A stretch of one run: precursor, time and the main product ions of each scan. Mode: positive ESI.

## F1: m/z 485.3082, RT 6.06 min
-----
483.2910,103;
485.3097,1000
-----

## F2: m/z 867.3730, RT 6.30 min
-----
437.1938,169;
453.1677,1000;
454.1718,226;
455.1703,97
-----

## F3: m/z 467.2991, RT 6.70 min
-----
464.2700,41;
465.2836,145;
467.2979,1000
-----

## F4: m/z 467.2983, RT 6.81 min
-----
465.2847,110;
467.2982,1000
-----

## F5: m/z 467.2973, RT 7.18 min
-----
140.0663,65;
161.1341,48;
467.2970,1000
-----

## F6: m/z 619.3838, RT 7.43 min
-----
125.9919,50;
289.9462,47;
290.9223,43;
331.9527,126;
333.9536,64;
351.9588,76;
352.9454,45;
353.9573,67;
354.9424,43;
373.9662,44;
393.9702,261;
395.9666,41;
413.9796,146;
415.9715,135;
455.9868,142;
457.9825,53;
475.9950,175;
477.9898,429;
540.0056,1000;
541.0118,64;
558.0155,346;
617.3641,56
-----

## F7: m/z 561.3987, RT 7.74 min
-----
179.1053,49;
321.2398,100;
559.3840,52;
561.3987,1000
-----

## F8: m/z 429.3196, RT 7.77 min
-----
81.0701,21;
149.1348,21;
311.2939,133;
337.2046,24;
339.2164,23;
343.2220,24;
355.2146,25;
373.2203,28;
429.3187,1000
-----

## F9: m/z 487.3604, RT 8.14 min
-----
97.1009,15;
263.0456,128;
319.1087,250;
319.2660,18;
320.1130,46;
375.1721,366;
376.1767,102;
377.1789,15;
431.2363,24;
487.3602,1000
-----

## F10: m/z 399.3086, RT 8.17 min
-----
283.2633,26;
311.2925,29;
343.2218,132;
344.2273,44;
399.3089,1000
-----

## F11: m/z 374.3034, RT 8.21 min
-----
95.0869,27;
120.0811,131;
374.3034,1000
-----

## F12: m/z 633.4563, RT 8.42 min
-----
123.0432,24;
136.0843,19;
339.2512,26;
519.2636,33;
633.4551,1000
-----

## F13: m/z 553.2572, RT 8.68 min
-----
419.1902,63;
550.6286,1000;
551.3531,42;
551.6337,470;
553.2554,853
-----

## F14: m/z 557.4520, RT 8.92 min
-----
140.0673,56;
181.0824,48;
209.0773,41;
301.2132,1000;
302.2155,213
-----

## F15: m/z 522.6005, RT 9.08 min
-----
521.3719,44;
522.5999,1000
-----

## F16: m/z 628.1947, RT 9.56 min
-----
73.0471,71;
149.0455,71;
223.0648,558;
224.0644,104;
225.0427,151;
266.9992,187;
281.0509,162;
285.0108,354;
286.0108,78;
299.0634,358;
300.0605,64;
331.1028,179;
341.0164,117;
343.1024,92;
355.0698,1000;
356.0711,266;
357.0680,244;
359.0305,210;
360.0292,68;
361.0305,59;
371.1005,137;
429.0858,71
-----

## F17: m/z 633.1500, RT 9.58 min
-----
181.0820,48;
223.0624,82;
283.2614,65;
291.1613,40;
300.0582,76;
301.0602,47;
329.1604,55;
331.1028,111;
332.1055,74;
343.1042,57;
355.0689,62;
356.0758,53;
357.0693,95;
358.0730,54;
631.4684,63;
633.1492,1000
-----

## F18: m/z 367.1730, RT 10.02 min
-----
80.9520,1000;
123.0428,506;
139.0376,453;
179.0632,477;
181.0835,564;
184.8853,500;
209.0819,535;
309.1286,808;
367.1734,646
-----

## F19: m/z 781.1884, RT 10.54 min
-----
223.0637,62;
224.0639,26;
225.0459,21;
266.9975,23;
281.0539,26;
283.0479,26;
285.0068,20;
299.0629,43;
301.0606,32;
355.0734,111;
356.0712,93;
357.0693,80;
358.0654,38;
359.0231,28;
360.0272,27;
361.0321,31;
371.1021,38;
373.0959,40;
431.0841,24;
432.0819,21;
446.1257,21;
781.1876,1000
-----

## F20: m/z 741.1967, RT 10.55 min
-----
73.0472,218;
147.0649,227;
149.0441,395;
167.0577,217;
221.0850,293;
225.0429,209;
239.0945,240;
281.0530,598;
282.0533,106;
299.0625,1000;
300.0616,213;
301.0609,145;
341.0205,244;
343.0204,112;
344.9740,208;
355.0723,293;
359.0303,707;
360.0291,173;
361.0248,131;
415.0353,359;
416.0384,175;
417.0274,127
-----

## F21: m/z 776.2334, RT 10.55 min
-----
149.0430,223;
197.0828,92;
223.0617,333;
225.0399,76;
266.9993,102;
281.0530,251;
285.0113,222;
297.0843,145;
299.0621,398;
300.0629,105;
341.0143,165;
355.0698,1000;
356.0739,355;
357.0680,198;
359.0291,442;
360.0289,167;
371.1006,235;
372.1014,111;
373.0838,84;
429.0878,312;
430.0851,105;
445.1169,77
-----

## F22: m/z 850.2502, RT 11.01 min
-----
223.0636,202;
225.0439,88;
267.0024,86;
281.0517,124;
285.0108,160;
286.0123,56;
299.0625,281;
300.0600,71;
301.0620,53;
341.0197,124;
355.0701,1000;
356.0713,254;
357.0675,171;
359.0280,171;
360.0317,71;
361.0266,55;
371.1023,312;
372.1024,81;
373.0978,88;
429.0894,254;
430.0899,85;
445.1220,130
-----

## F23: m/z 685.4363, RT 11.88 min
-----
685.4359,1000
-----

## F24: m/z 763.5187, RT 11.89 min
-----
101.0714,1000;
102.0748,108;
123.0403,76;
137.0564,156;
197.0787,65;
209.0802,56;
237.1098,74;
345.1513,50
-----

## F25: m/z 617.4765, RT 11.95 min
-----
123.0434,82;
137.0587,55;
181.0831,48;
209.0780,45;
223.0944,52;
235.1336,46;
237.1076,82;
251.1238,44;
255.1226,44;
455.9831,42;
477.9955,68;
540.0127,133;
558.0191,68;
559.5189,1000;
560.5239,357;
561.5217,47;
615.4640,44;
615.5815,385
-----

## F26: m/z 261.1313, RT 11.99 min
-----
105.0702,55;
115.9618,43;
135.0802,43;
137.0650,39;
147.0802,38;
161.0973,68;
175.0271,38;
233.9021,42;
245.1551,41;
259.1207,128;
261.1317,1000
-----

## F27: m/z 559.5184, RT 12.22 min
-----
90.9775,27;
123.0423,34;
151.0709,21;
153.0548,26;
163.0738,26;
179.1031,21;
193.0884,38;
197.0759,34;
209.0768,37;
221.1177,22;
235.1355,26;
237.1095,31;
251.1312,27;
253.1016,26;
277.1443,21;
283.1122,32;
295.1152,22;
311.1491,21;
557.2814,24;
557.3497,22;
557.4947,40;
559.5166,1000
-----

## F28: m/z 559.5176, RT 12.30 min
-----
123.0434,75;
151.0721,29;
179.1056,31;
181.0824,35;
189.0092,23;
191.0685,28;
197.0739,27;
207.0976,24;
209.0789,28;
211.0909,24;
217.0461,43;
223.0962,28;
237.1116,55;
267.1264,23;
283.1153,44;
311.1454,35;
391.1360,25;
557.3209,34;
557.3657,39;
557.4373,66;
557.5038,26;
559.5170,1000
-----

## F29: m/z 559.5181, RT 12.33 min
-----
90.9771,39;
107.9691,27;
123.0428,70;
137.0577,42;
165.0516,23;
179.1035,31;
181.0845,55;
193.0798,36;
195.0974,52;
197.0801,52;
209.0778,41;
235.1347,30;
237.1109,22;
251.1224,25;
255.1177,29;
283.1146,31;
335.1803,21;
557.3773,24;
557.4088,27;
557.4517,33;
557.4927,30;
559.5185,1000
-----

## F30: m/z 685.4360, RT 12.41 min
-----
123.0424,119;
132.9893,78;
137.0565,42;
159.0350,43;
165.0509,63;
181.0818,49;
184.8877,55;
193.0790,49;
195.0994,44;
197.0757,79;
249.1087,42;
251.1265,83;
253.1049,95;
295.1536,91;
311.1449,84;
329.1608,70;
337.1620,43;
341.1627,44;
381.1887,85;
683.3982,45;
683.4426,69;
685.4360,1000
-----

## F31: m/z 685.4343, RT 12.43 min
-----
137.0567,65;
181.0839,98;
195.0989,63;
197.0783,99;
205.0440,47;
209.0780,110;
221.1157,43;
223.0918,41;
235.0946,39;
237.1155,48;
238.1178,43;
251.1210,62;
253.1103,48;
255.1326,48;
283.1212,41;
313.1723,41;
351.1772,47;
385.1761,48;
683.3445,40;
683.4335,63;
683.6213,104;
685.4355,1000
-----

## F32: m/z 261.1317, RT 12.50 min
-----
119.0838,66;
122.0634,74;
149.0631,49;
161.0991,129;
206.1213,56;
245.1531,85;
261.1311,1000
-----

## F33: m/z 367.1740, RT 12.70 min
-----
123.0426,1000;
135.0041,444;
138.0658,239;
162.9984,320;
163.0722,358;
179.0702,363;
181.0817,531;
183.0663,228;
193.0817,426;
195.0977,293;
197.0753,344;
209.0753,558;
221.1178,431;
223.0954,453;
235.1308,396;
237.1108,577;
277.1400,287;
307.1498,417;
309.1421,285;
365.1583,409;
365.1947,453;
367.1781,463
-----

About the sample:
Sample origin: Homo sapiens
Instrument: maXis
Preparation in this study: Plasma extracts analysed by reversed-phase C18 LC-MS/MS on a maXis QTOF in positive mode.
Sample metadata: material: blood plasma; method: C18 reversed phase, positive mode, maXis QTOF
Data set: ONR - Human-Plasma - QTOF
MassIVE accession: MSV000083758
